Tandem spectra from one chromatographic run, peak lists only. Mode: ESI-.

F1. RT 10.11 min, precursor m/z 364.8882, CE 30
43.000 4
59.014 100
61.988 13
96.956 22
112.955 35
248.969 44
261.924 9
265.148 45
274.876 9

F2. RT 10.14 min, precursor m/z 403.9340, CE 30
42.002 3
43.000 6
59.013 2
61.990 9
108.986 8
198.952 6
258.927 10
266.157 4
300.896 3
318.863 8
318.889 32
385.876 38
385.934 100

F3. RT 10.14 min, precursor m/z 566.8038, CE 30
61.991 16
146.962 16
265.074 11
396.862 20
490.851 36
504.813 15
512.820 7
530.837 60
530.862 53
530.900 30
548.794 31
548.824 100
548.838 42
548.895 8
566.802 23

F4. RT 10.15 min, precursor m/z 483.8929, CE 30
61.988 2
127.977 2
265.138 2
266.149 2
318.883 8
320.879 2
352.858 7
362.843 2
362.887 13
380.838 2
380.864 3
398.855 3
403.856 4
405.903 3
421.854 8
421.880 2
422.852 3
447.838 8
447.863 12
447.900 5
447.921 2
465.868 100

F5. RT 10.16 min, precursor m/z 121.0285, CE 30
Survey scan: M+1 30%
42.999 2
59.014 100
60.017 1
61.018 4
62.968 1
76.972 1
77.040 2
78.969 6
91.019 1
92.026 23
93.032 3
121.028 6

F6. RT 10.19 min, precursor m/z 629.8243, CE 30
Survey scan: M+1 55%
61.990 6
146.969 12
491.886 15
508.832 20
508.923 22
526.808 19
526.835 41
526.856 18
526.879 22
544.787 13
544.848 15
548.807 13
548.820 16
567.893 7
575.797 26
585.337 7
593.842 7
593.884 100
593.929 10
611.760 10
611.797 20
611.832 36

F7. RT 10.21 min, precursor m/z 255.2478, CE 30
42.001 17
59.015 23
61.990 63
80.917 53
154.944 27
178.922 29
178.983 61
198.960 18
218.884 100

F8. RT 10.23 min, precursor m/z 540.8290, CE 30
61.991 4
108.989 6
265.143 3
403.841 5
421.860 20
422.849 5
440.819 4
444.844 9
446.863 13
460.775 10
462.854 4
464.878 9
478.792 3
478.814 17
478.840 6
486.826 4
504.764 4
504.804 34
504.821 32
504.866 6
522.789 18
522.824 100

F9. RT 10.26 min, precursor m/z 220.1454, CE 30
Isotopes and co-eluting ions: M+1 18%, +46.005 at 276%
61.985 5
148.047 8
148.055 25
149.061 31
205.123 46
205.136 14
220.146 100

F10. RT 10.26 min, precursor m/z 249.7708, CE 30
249.954 13
249.977 100

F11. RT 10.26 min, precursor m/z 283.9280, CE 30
61.986 50
61.992 100

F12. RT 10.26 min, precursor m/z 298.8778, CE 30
61.989 8
196.896 4
214.912 55
232.921 6
254.904 9
262.887 16
280.902 100
282.991 9

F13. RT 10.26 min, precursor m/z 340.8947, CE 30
59.015 19
61.990 100
166.989 16
280.894 14
280.910 7
304.944 44

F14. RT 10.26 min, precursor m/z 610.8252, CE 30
146.964 14
265.155 18
489.899 17
574.838 54
592.867 100

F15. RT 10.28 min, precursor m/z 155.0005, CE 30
59.014 100
76.970 5
136.938 2

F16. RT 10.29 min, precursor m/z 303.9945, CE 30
61.989 100

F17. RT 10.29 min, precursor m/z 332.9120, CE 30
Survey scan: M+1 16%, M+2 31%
42.999 2
146.965 2
214.924 2
232.916 5
240.907 3
248.963 2
258.920 100
260.917 22
296.860 18

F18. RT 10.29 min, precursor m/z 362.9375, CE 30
42.999 9
59.015 37
61.992 18
238.895 14
248.970 15
259.926 100

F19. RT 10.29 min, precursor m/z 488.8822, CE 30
59.012 8
60.994 39
146.970 32
385.863 39
387.899 26
470.900 100

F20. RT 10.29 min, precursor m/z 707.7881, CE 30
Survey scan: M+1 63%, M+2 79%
133.924 100
134.090 44

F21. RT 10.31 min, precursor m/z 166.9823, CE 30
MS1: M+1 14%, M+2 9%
45.996 11
76.968 15
120.942 100
148.967 15
148.978 21
151.004 21
166.986 11

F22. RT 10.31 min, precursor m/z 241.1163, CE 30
61.988 70
74.992 38
225.035 100

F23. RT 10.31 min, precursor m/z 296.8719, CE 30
59.014 6
61.991 7
216.934 49
260.930 100
278.955 14

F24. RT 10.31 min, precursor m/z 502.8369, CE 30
61.988 26
318.897 22
422.871 100
440.778 17
440.828 26
466.824 92
466.855 13
466.877 57
466.910 18
484.784 27
484.821 49

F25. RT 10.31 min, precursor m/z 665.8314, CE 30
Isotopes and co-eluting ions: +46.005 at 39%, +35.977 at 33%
265.151 22
526.823 76
629.742 50
629.765 33
629.795 100
629.823 50
629.839 33

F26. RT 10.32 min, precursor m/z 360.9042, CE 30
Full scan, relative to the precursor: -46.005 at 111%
43.001 8
59.014 31
60.992 5
61.988 33
198.949 5
219.074 5
231.083 4
248.972 10
248.981 6
257.922 100
258.954 7
259.915 7
261.917 20
265.144 26
276.885 10
280.897 4
282.959 4
298.862 9
298.885 7
302.940 7
304.932 6
342.874 43

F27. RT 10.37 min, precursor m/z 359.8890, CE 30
43.000 2
59.015 2
61.989 100
198.956 2
221.266 2
222.069 2
224.008 3
224.200 2
224.790 3
225.742 3
226.128 7
226.947 2
228.059 2
228.148 3
228.896 4
240.910 3
258.917 15
260.918 39
260.940 6
275.885 4
275.892 2
341.873 19

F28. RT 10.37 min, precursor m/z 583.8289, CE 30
61.989 16
422.851 18
440.801 6
447.874 19
464.882 41
480.809 13
547.803 76
547.820 100
547.853 52

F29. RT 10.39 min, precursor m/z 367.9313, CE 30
59.013 14
61.990 86
146.966 66
162.961 46
188.938 100

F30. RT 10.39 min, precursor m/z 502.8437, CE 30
146.965 14
352.853 23
422.845 25
440.786 15
448.885 10
466.814 55
466.855 100
466.876 52
466.907 21
484.825 32

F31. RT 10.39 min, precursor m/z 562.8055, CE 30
146.967 2
162.938 6
248.966 13
248.983 11
265.146 23
339.909 25
339.926 3
412.822 6
425.858 4
468.866 6
471.948 30
471.971 24
482.814 4
482.840 11
486.884 4
508.863 4
525.176 6
526.842 100
544.948 9

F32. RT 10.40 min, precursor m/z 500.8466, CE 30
61.993 13
116.930 11
119.947 22
397.856 27
400.869 41
420.824 21
464.829 100
464.860 44
482.806 45
482.829 15
482.865 59

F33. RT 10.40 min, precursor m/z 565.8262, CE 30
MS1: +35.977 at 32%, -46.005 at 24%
400.815 22
415.836 33
418.844 32
444.842 100
444.874 45
446.880 23
529.841 50
547.813 38
547.832 55

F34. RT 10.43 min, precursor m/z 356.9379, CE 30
59.014 14
61.989 100
188.939 8
214.910 1
232.922 1
239.917 2
256.957 2
257.925 39
280.901 8
286.040 1
294.902 4
294.922 1
302.935 1
320.864 4

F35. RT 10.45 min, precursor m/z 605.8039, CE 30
468.874 14
484.839 28
486.880 28
502.794 14
525.816 7
543.818 30
551.824 11
551.859 79
569.812 23
569.857 100
587.785 47
587.802 8
587.842 16

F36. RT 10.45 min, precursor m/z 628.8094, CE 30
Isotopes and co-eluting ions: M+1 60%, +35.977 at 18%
61.990 5
119.950 8
146.960 4
440.865 4
467.848 8
507.843 16
525.836 100
530.821 12
543.851 28
592.798 40
592.864 21
592.909 13
610.804 13
610.819 4

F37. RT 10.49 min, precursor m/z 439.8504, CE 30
61.989 7
265.145 13
266.147 20
305.830 5
318.884 9
318.901 6
319.889 5
336.893 6
339.855 4
344.001 5
354.848 4
361.903 10
377.830 5
377.868 7
377.882 6
385.816 4
395.890 7
396.848 4
403.831 13
403.860 7
403.918 11
421.865 100

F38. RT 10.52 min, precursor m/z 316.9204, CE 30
61.988 57
99.926 6
116.928 100
142.921 5
146.966 27
159.893 3
162.035 3
176.894 25
194.904 91
196.911 3
214.917 3
220.893 8
236.871 9
240.911 5
254.868 8
258.918 33
280.866 9
280.899 33
280.924 6
298.872 7
298.896 6
298.949 14

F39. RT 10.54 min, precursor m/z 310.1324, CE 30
42.000 76
61.989 80
65.998 38
96.954 48
126.059 79
136.079 26
190.094 100
195.114 45
266.143 66
267.033 26

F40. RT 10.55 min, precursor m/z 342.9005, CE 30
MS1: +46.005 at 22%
43.001 9
44.998 7
59.014 24
61.988 25
257.921 100
258.926 5
281.109 27
283.266 44
298.872 6
306.939 17

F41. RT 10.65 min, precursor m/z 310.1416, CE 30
41.999 38
61.987 12
96.963 7
126.053 17
135.974 26
144.061 9
189.105 10
190.072 20
195.114 67
207.111 53
210.063 53
222.981 11
223.143 33
223.776 11
224.173 55
226.275 11
227.217 100

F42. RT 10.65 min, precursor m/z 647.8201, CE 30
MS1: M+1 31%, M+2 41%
146.965 63
526.811 100
526.841 25
567.821 78
571.859 98
611.784 13
611.823 54
629.789 82
629.813 96

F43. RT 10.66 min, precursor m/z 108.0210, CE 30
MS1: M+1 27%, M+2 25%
45.995 30
66.011 100
99.928 15

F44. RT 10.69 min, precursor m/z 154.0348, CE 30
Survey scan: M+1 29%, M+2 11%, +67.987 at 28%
41.014 29
42.001 29
57.974 19
79.958 6
83.013 6
83.023 6
85.005 100

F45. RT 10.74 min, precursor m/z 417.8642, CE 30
59.014 38
61.989 67
116.928 25
119.945 18
121.942 32
146.966 91
223.132 12
224.224 4
225.022 8
225.957 21
227.076 21
248.963 17
258.915 26
274.873 5
274.884 9
318.894 100
336.895 15
357.886 10
381.862 11
381.912 16

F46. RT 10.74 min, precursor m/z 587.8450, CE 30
146.959 4
146.967 19
466.870 100
468.866 10
484.813 10
488.837 7
551.806 18
551.838 60
569.816 4
569.840 52

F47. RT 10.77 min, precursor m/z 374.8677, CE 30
42.001 2
59.014 100
60.992 10
61.988 40
78.920 8
116.924 9
119.946 3
119.953 4
129.020 4
146.965 54
188.937 6
255.088 7
258.918 7
279.234 7
292.882 3
304.047 5
305.809 11
312.866 3
320.863 2
356.840 12
357.038 5

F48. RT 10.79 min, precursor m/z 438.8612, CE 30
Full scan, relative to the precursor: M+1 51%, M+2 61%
59.018 19
61.988 14
96.962 9
116.929 10
265.141 27
265.149 27
298.874 4
305.816 71
318.881 33
318.900 4
319.886 59
336.847 9
344.886 9
362.890 51
376.838 23
384.817 9
384.840 80
384.880 25
402.801 9
402.836 100
420.804 19
420.851 51

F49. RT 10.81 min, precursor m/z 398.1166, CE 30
59.014 10
60.020 5
60.994 6
61.988 100
96.966 4
99.927 6
116.930 2
117.929 9
118.928 9
119.947 17
218.042 6
248.973 3
248.992 13
296.862 29
318.888 5
319.894 11
336.317 16
336.331 11
361.855 35
379.836 12
379.865 28

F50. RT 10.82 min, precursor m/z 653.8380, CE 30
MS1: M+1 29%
146.965 30
349.656 18
449.873 41
465.860 100
465.875 32
568.877 35

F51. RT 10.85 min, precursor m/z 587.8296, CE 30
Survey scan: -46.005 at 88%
146.963 40
231.941 15
316.905 23
316.932 18
422.865 20
422.891 15
440.803 41
440.866 31
456.835 53
466.847 43
466.871 100
466.894 27
468.204 16
468.844 27
484.796 38
525.848 28
551.821 47
551.838 27
569.821 24
569.833 34
569.859 54
569.892 47

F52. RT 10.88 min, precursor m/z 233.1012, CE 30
61.987 3
76.970 3
81.036 6
83.051 5
136.938 5
153.051 3
154.945 19
196.902 100
214.913 100
218.130 4

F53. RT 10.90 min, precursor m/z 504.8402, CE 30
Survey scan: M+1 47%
116.929 60
146.967 100
383.849 21
424.814 66
424.828 11
424.861 11

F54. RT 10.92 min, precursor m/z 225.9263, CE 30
59.014 14
61.989 100
65.018 6
114.938 6

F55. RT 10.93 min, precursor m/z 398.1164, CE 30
41.999 2
59.014 17
60.992 10
61.989 100
96.960 10
97.030 10
119.944 11
146.969 4
146.980 8
248.967 35
248.980 5
278.186 11
296.861 28
317.886 6
335.091 18
336.324 16
355.089 31
361.854 56
379.841 19
379.854 13

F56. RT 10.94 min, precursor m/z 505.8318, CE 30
61.989 16
116.927 29
142.927 13
146.966 16
194.896 23
265.154 21
326.123 21
327.793 33
358.844 17
384.838 27
384.859 9
386.868 9
386.923 14
386.945 26
402.835 13
402.855 100
420.865 33
424.842 72
442.807 24
469.825 10
487.818 21
487.843 20

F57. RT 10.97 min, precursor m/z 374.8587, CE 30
45.995 2
59.014 100
59.985 3
60.992 28
61.989 68
78.920 4
116.934 6
119.946 13
146.967 75
194.907 12
237.944 4
248.970 10
258.917 6
279.239 6
282.987 2
312.872 6
356.847 7

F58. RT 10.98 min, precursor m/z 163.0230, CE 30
45.994 2
60.993 1
61.989 100
66.001 1
74.991 1
76.970 3
89.007 1
91.018 2
93.033 1
100.926 2
106.040 1
116.920 9
119.016 1
120.021 2
125.900 1
127.897 2
134.996 1
135.050 2
145.889 2

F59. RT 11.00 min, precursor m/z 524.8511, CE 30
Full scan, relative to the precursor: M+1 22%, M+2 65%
61.987 14
116.929 24
142.933 13
146.963 6
146.971 9
387.886 21
405.835 16
418.825 26
421.835 5
421.859 100
439.876 42
462.819 22
488.791 23
488.814 26
488.841 38
506.833 37

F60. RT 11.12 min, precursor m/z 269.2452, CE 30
41.999 5
45.000 2
59.015 27
61.988 46
72.048 9
78.958 3
96.958 7
98.959 7
100.962 4
150.025 14
185.153 5
199.039 31
207.132 5
223.132 17
250.984 29
269.247 100

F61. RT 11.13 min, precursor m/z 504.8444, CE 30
59.015 10
61.988 26
116.928 57
121.942 8
141.933 8
146.966 72
194.902 19
223.028 5
258.916 16
383.846 100
385.166 7
401.839 24
401.852 45
401.875 14
423.840 40
424.824 21
424.842 87
443.087 36
450.868 14
475.167 15
486.833 8

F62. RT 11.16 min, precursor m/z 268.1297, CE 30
41.999 8
59.016 18
61.988 100
65.998 4
70.030 9
72.047 12
78.960 18
80.962 15
98.957 55
112.004 3
123.899 3
124.044 8
125.081 17
126.056 30
138.049 6
143.002 56
143.081 21
179.115 3
179.977 10
184.031 28
188.112 14
224.042 15

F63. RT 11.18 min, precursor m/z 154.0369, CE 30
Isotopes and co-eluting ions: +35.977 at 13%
40.018 4
41.002 4
41.012 2
41.016 12
41.999 6
66.009 21
68.016 5
83.014 20
84.023 5
85.004 100
95.976 6
137.010 17

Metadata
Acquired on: ABI Sciex 6600 TripleTOF
This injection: method: HILIC, negative mode; run type: pooled QC; material: Holobiont; sample source: holobiont; chromatography: HILIC; ACQUITY UPLC BEH Amide (100 x 2.1mm,1.7um)
Dataset: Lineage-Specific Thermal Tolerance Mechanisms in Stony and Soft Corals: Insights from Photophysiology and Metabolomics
